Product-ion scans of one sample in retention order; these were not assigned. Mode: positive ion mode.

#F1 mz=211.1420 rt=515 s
211.142 ... 100
86.091 ... 14
87.091 ... 6
185.167 ... 5
98.051 ... 5
171.099 ... 5

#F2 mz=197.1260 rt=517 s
197.129 ... 100
124.107 ... 14
98.046 ... 10
153.040 ... 10
100.076 ... 9
142.135 ... 7

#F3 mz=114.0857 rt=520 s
114.087 ... 100
99.000 ... 11
96.074 ... 9

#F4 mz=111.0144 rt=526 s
97.003 ... 100
87.996 ... 58
106.009 ... 52
78.993 ... 15
103.936 ... 12
98.001 ... 10
108.004 ... 6
111.015 ... 6

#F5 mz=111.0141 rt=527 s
106.007 ... 100
87.997 ... 62
97.000 ... 42
98.000 ... 41
107.001 ... 29
78.993 ... 22
101.001 ... 22
98.057 ... 11

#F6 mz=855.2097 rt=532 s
855.211 ... 100
299.061 ... 20
371.099 ... 19
372.104 ... 18
356.069 ... 14
225.039 ... 13
373.101 ... 11
355.070 ... 11
446.127 ... 10
374.103 ... 9
285.012 ... 9
445.126 ... 9
447.122 ... 9
300.062 ... 9
223.065 ... 8
429.081 ... 8
505.101 ... 6
357.066 ... 6
358.075 ... 6
301.060 ... 6
297.080 ... 5
298.088 ... 5
430.089 ... 5
283.031 ... 4
341.014 ... 4
431.095 ... 4
448.120 ... 4
149.036 ... 4

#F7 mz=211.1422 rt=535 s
211.142 ... 100
86.089 ... 29
183.149 ... 13
95.079 ... 8
98.050 ... 7
111.081 ... 6
99.085 ... 6
123.071 ... 6
135.116 ... 5
110.054 ... 5
154.077 ... 5
194.091 ... 5
112.073 ... 5
174.010 ... 5
114.085 ... 4
167.057 ... 4

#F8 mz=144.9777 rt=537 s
121.961 ... 100
144.977 ... 12
123.959 ... 11
131.959 ... 10
122.980 ... 4
118.060 ... 4

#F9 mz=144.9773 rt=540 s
121.961 ... 100
144.976 ... 26
123.960 ... 21
131.953 ... 9
98.052 ... 9

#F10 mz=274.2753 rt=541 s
88.061 ... 100
238.049 ... 92
86.053 ... 85
106.077 ... 77
257.271 ... 54
272.252 ... 46

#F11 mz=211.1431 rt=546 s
211.140 ... 100
183.153 ... 21
135.114 ... 14
86.087 ... 12
154.066 ... 11
123.075 ... 10
138.124 ... 10
87.084 ... 8
98.047 ... 8
137.066 ... 7
97.099 ... 6
140.065 ... 4

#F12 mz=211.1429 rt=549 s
211.142 ... 100
114.089 ... 16
86.089 ... 15
154.071 ... 14
98.054 ... 13
135.115 ... 13
123.076 ... 11
195.143 ... 9
109.094 ... 7
164.098 ... 6
193.074 ... 6
194.154 ... 6
138.128 ... 6
138.013 ... 5
163.092 ... 5
98.039 ... 4
183.150 ... 4

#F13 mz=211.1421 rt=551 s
211.142 ... 100
183.139 ... 11
126.076 ... 10
127.082 ... 9
114.085 ... 6
107.075 ... 6
123.082 ... 6
137.088 ... 6
154.070 ... 5

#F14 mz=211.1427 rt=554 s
211.141 ... 100
86.088 ... 28
98.053 ... 13
119.045 ... 6
153.126 ... 5
138.128 ... 5
168.130 ... 5
190.035 ... 5
110.063 ... 4
125.093 ... 4
80.938 ... 4
126.124 ... 4
136.113 ... 3

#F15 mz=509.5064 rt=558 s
282.277 ... 100
271.276 ... 75
254.245 ... 73
509.509 ... 62
299.308 ... 50
283.279 ... 35
253.266 ... 29
281.293 ... 23
255.252 ... 22
310.323 ... 17
284.291 ... 17
272.280 ... 11
105.055 ... 10
490.796 ... 8
142.937 ... 8
283.250 ... 8
154.084 ... 7
231.022 ... 7
240.017 ... 6
465.371 ... 6
184.116 ... 6
226.228 ... 6
221.149 ... 5
252.876 ... 5
300.314 ... 5
507.441 ... 5
159.112 ... 5
251.163 ... 5

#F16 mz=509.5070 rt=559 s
271.275 ... 100
254.249 ... 96
299.307 ... 95
282.278 ... 91
509.508 ... 77
253.264 ... 50
283.283 ... 31
300.308 ... 20
226.218 ... 20
281.298 ... 20
272.282 ... 19
255.247 ... 10
310.315 ... 10
122.092 ... 10
162.990 ... 9
284.811 ... 9
341.176 ... 8
156.143 ... 7
180.181 ... 7
185.072 ... 7
105.063 ... 6
199.148 ... 6
271.170 ... 6
146.897 ... 5
465.397 ... 5
148.076 ... 5
318.974 ... 5
341.924 ... 5

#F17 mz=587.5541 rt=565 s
587.553 ... 100
122.093 ... 4
373.907 ... 4
575.390 ... 4
290.973 ... 3
266.188 ... 3
331.177 ... 3
369.032 ... 3
524.935 ... 3
197.118 ... 3
235.173 ... 3
353.163 ... 3
271.178 ... 3
320.021 ... 3
107.960 ... 2
378.217 ... 2
424.013 ... 2
190.895 ... 2
205.044 ... 2
541.361 ... 2
327.138 ... 2
417.038 ... 2
585.456 ... 2
310.307 ... 2
472.406 ... 1
572.807 ... 1
306.102 ... 1
457.346 ... 1

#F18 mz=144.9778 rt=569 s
121.960 ... 100
144.979 ... 28
131.956 ... 21
123.959 ... 18

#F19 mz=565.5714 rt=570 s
310.312 ... 100
282.279 ... 92
565.570 ... 85
299.306 ... 54
327.339 ... 49
281.294 ... 30
309.327 ... 26
311.315 ... 20
283.284 ... 15
328.342 ... 8
300.309 ... 8
284.286 ... 3

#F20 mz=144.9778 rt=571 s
121.961 ... 100
144.977 ... 22
131.957 ... 19
123.959 ... 9
122.970 ... 4

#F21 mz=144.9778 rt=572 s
121.961 ... 100
144.977 ... 21
123.959 ... 15
131.956 ... 9

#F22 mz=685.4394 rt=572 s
685.441 ... 100
310.308 ... 20
282.278 ... 10
565.568 ... 7
566.598 ... 6
80.937 ... 4
682.483 ... 3
283.285 ... 3
287.129 ... 2
311.314 ... 2
664.474 ... 2
439.196 ... 2
445.285 ... 2
683.664 ... 2
173.123 ... 2
539.277 ... 2
420.098 ... 2
216.920 ... 2
224.108 ... 2
467.950 ... 2
446.286 ... 2
515.003 ... 2
552.335 ... 2
570.909 ... 2
683.537 ... 2
298.085 ... 2
301.211 ... 2
327.347 ... 2

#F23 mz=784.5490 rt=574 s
122.091 ... 100
105.064 ... 44
495.269 ... 29
663.461 ... 29
123.094 ... 11
551.333 ... 11
664.463 ... 11
251.044 ... 10
496.272 ... 9
327.078 ... 9
784.555 ... 8
383.148 ... 8
439.206 ... 8
106.066 ... 7
607.404 ... 7
124.078 ... 6
552.338 ... 5
608.404 ... 4

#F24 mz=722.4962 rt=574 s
685.442 ... 100
663.460 ... 59
495.269 ... 44
686.442 ... 29
664.460 ... 28
439.208 ... 26
327.079 ... 16
383.141 ... 15
607.394 ... 14
496.275 ... 13
440.212 ... 11
608.400 ... 10
551.331 ... 9
251.046 ... 7
665.467 ... 6
552.337 ... 4
328.080 ... 4
307.104 ... 3

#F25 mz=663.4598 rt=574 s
439.206 ... 100
607.400 ... 87
495.271 ... 69
663.454 ... 62
383.148 ... 51
551.329 ... 49
327.079 ... 44
440.209 ... 31
608.401 ... 31
552.350 ... 26
251.038 ... 22
496.278 ... 18
328.087 ... 16
132.087 ... 11
117.063 ... 9
384.149 ... 9
608.323 ... 9
553.342 ... 8
286.934 ... 7
363.190 ... 7
495.325 ... 7
147.114 ... 7
263.041 ... 6
607.905 ... 6
175.015 ... 5
495.218 ... 5
661.460 ... 5
489.330 ... 4

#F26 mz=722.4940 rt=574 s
685.439 ... 100
663.453 ... 76
495.267 ... 50
686.441 ... 45
664.459 ... 40
327.078 ... 35
439.202 ... 19
383.137 ... 15
608.398 ... 15
607.391 ... 12
496.270 ... 11
665.446 ... 8
328.080 ... 7
687.445 ... 6
251.047 ... 6
551.331 ... 5
190.896 ... 4
552.353 ... 4
703.449 ... 3
440.213 ... 3
147.122 ... 3
363.169 ... 3

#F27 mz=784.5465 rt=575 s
122.092 ... 100
105.064 ... 50
663.456 ... 22
124.081 ... 22
327.079 ... 17
664.461 ... 17
495.270 ... 13
784.551 ... 12
123.096 ... 12
551.335 ... 10
106.069 ... 9
439.205 ... 7
383.149 ... 7
496.279 ... 7
124.100 ... 7
125.072 ... 5
607.395 ... 5
226.952 ... 5
663.402 ... 5
609.393 ... 4
385.146 ... 4
607.452 ... 4
284.150 ... 4
233.905 ... 3
115.066 ... 3
125.090 ... 3
782.564 ... 3

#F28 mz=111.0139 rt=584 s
97.001 ... 100
106.005 ... 36
88.994 ... 16
87.997 ... 12
111.014 ... 11
105.881 ... 8
106.095 ... 6

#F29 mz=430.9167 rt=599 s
226.948 ... 100
90.969 ... 66
158.960 ... 37
252.878 ... 13
211.058 ... 10
429.317 ... 9
283.083 ... 9
184.876 ... 8
258.983 ... 8
107.959 ... 7
162.998 ... 7
227.947 ... 6
294.061 ... 5
429.221 ... 5
428.374 ... 5
399.132 ... 5
251.127 ... 4

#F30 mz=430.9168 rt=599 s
226.949 ... 100
90.969 ... 36
158.961 ... 34
429.302 ... 4
184.883 ... 4
260.894 ... 4
320.870 ... 4
227.959 ... 3
228.955 ... 3
108.982 ... 3
227.914 ... 3

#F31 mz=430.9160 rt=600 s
226.950 ... 100
90.969 ... 32
158.959 ... 28
320.865 ... 6
228.955 ... 4
184.888 ... 4
159.966 ... 3
252.878 ... 3

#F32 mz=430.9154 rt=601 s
226.950 ... 100
158.961 ... 63
90.970 ... 61
145.078 ... 9
195.101 ... 8
316.198 ... 6
384.130 ... 6
162.048 ... 5
429.336 ... 5
293.074 ... 5
316.965 ... 5
320.885 ... 5
253.019 ... 5
311.292 ... 5
361.192 ... 4
184.888 ... 4
382.944 ... 4
429.222 ... 4
295.096 ... 4
294.937 ... 4

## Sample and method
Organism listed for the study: Homo sapiens
Mass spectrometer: maXis
Run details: extract: SPE, 100% methanol elution; setting: aerobic; method: C18 reverse phase, positive ESI, maXis Impact HD; strain: Bacillus smithii 7 3 47FAA; material: culture supernatant; medium: tryptic soy broth
Project: HMP cultures full set
